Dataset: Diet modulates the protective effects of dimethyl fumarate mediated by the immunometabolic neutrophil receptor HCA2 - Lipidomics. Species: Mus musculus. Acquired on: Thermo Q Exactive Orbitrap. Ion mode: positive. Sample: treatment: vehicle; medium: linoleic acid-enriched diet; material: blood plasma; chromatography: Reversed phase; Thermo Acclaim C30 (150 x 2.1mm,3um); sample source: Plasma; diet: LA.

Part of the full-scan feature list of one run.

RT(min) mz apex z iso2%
16.53 760.620 7.6e6 1 11
16.53 1318.232 4.1e6 1 45
16.53 1352.116 3.5e6 1 40
16.53 703.526 3.0e6 1 13
16.53 841.716 2.5e6 1 16
16.53 619.602 2.4e6 1 11
16.53 577.516 2.2e6 1 -
16.53 383.315 2.0e6 1 -
16.53 856.676 1.9e6 1 19
16.53 782.602 1.8e6 1 -
16.53 850.664 1.3e6 1 -
16.53 804.585 1.0e6 - -
16.53 1225.138 8.9e5 1 -
16.53 686.583 8.9e5 - -
16.53 863.697 4.3e5 1 -
16.53 724.618 4.0e5 - -
16.53 665.572 2.6e5 - -
16.53 772.658 2.4e5 - -
16.59 749.547 3.4e6 1 -
16.59 744.591 1.7e6 1 -
16.59 727.565 1.7e6 1 -
16.59 804.703 7.9e5 - -
16.64 654.639 7.3e6 1 -
16.64 676.621 5.1e6 1 10
16.64 519.440 4.4e6 1 -
16.64 1361.190 2.1e6 1 -
16.64 1378.133 1.8e6 1 49
16.64 636.628 1.1e6 1 -
16.64 1315.171 7.8e5 1 -
16.64 1341.187 7.1e5 1 -
16.64 750.636 5.3e5 - -
16.64 787.641 5.2e5 - -
16.64 749.640 4.2e5 - -
16.64 825.682 2.8e5 - -
16.69 604.602 1.2e7 1 12
16.69 622.613 5.6e6 1 8
16.69 870.693 3.6e6 1 17
16.69 491.409 2.9e6 1 -
16.69 729.543 2.6e6 1 16
16.69 1283.143 1.8e6 1 50
